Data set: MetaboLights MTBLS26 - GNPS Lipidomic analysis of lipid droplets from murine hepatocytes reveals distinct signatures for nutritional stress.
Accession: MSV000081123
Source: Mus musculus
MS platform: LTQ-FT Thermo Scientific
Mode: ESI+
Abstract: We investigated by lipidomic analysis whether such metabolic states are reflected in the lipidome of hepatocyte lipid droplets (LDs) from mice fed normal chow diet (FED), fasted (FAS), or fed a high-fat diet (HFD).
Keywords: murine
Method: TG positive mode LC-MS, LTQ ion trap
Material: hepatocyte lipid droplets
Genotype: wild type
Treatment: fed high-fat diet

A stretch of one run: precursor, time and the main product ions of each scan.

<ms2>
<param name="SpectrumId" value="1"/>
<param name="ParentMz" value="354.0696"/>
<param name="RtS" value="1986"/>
<mz_values>208.818 310.000 313.119 334.946 335.997</mz_values>
<intensity_values>5.4 17.8 32.0 13.6 100.0</intensity_values>
</ms2>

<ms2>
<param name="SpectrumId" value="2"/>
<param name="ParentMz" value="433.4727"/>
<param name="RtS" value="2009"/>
<mz_values>172.818 220.225 238.818 286.866 306.818 321.132 342.953 345.069 373.005 387.049 389.940 390.816 391.769 398.041 405.364 414.797 416.010 416.818</mz_values>
<intensity_values>6.1 11.5 5.4 14.8 5.6 11.6 21.0 100.0 20.2 12.0 38.9 18.6 12.0 11.1 5.7 61.6 21.4 6.1</intensity_values>
</ms2>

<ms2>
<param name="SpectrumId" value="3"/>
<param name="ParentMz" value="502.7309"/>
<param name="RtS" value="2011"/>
<mz_values>160.909 221.113 281.103 289.130 341.066 342.044 343.052 414.969 434.895 442.859 456.083 456.831 458.185 484.232 485.014 497.129</mz_values>
<intensity_values>1.1 11.3 100.0 2.5 11.6 2.1 2.2 23.0 4.5 3.4 6.4 3.8 3.7 5.6 4.8 2.8</intensity_values>
</ms2>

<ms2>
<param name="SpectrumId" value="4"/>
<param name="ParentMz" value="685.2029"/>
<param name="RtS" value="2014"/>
<mz_values>221.004 267.172 267.779 326.225 341.087 342.028 354.975 356.004 428.306 428.890 430.104 502.959 521.141 529.092 616.728 625.910 656.507 667.977</mz_values>
<intensity_values>4.7 7.1 3.3 3.9 12.5 35.4 18.2 21.6 4.1 85.4 100.0 3.8 3.8 4.9 13.0 5.8 3.4 11.0</intensity_values>
</ms2>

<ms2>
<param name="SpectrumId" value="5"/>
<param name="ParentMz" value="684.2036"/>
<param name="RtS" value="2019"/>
<mz_values>207.003 221.135 266.996 281.047 325.008 340.988 354.908 429.047 576.706 651.321 662.491 666.751 675.044</mz_values>
<intensity_values>3.7 1.6 3.9 1.5 2.3 35.7 14.8 100.0 3.3 1.8 1.5 5.4 1.3</intensity_values>
</ms2>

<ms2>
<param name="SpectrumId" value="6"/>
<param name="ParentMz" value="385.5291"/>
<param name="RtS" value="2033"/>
<mz_values>121.091 256.062 282.855 301.102 312.958 317.000 325.091 339.040 342.909 343.855 356.909 367.091 367.813</mz_values>
<intensity_values>5.3 56.0 16.8 19.4 12.0 5.4 6.5 13.2 5.3 13.3 5.0 100.0 24.0</intensity_values>
</ms2>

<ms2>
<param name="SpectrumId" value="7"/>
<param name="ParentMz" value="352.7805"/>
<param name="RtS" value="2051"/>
<mz_values>241.145 279.220 282.054 293.273 293.909 329.775 333.702 334.941 343.862</mz_values>
<intensity_values>15.2 16.1 56.2 8.4 5.5 18.5 39.0 100.0 14.6</intensity_values>
</ms2>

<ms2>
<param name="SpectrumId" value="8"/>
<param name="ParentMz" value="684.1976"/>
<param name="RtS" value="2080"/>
<mz_values>206.857 220.868 265.238 267.080 341.024 355.098 358.680 428.976 502.961 539.862 616.724 621.856 637.767 666.595</mz_values>
<intensity_values>2.7 1.4 1.6 2.9 33.8 22.8 1.9 100.0 5.3 2.0 2.3 1.5 3.4 2.1</intensity_values>
</ms2>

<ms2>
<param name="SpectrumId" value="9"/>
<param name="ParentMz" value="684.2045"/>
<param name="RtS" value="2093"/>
<mz_values>207.225 267.223 281.052 284.951 324.959 341.062 355.014 428.933 502.914 576.866 615.909 627.775 637.494 639.951 650.958 665.899 666.464</mz_values>
<intensity_values>1.1 3.4 3.2 1.3 1.7 29.0 14.9 100.0 3.0 1.3 2.0 2.1 1.6 1.5 1.4 2.2 2.8</intensity_values>
</ms2>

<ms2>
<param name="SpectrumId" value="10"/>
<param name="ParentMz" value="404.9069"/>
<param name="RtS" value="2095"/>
<mz_values>228.818 283.273 295.091 346.273 386.681 387.323</mz_values>
<intensity_values>7.0 7.0 5.5 9.4 100.0 22.7</intensity_values>
</ms2>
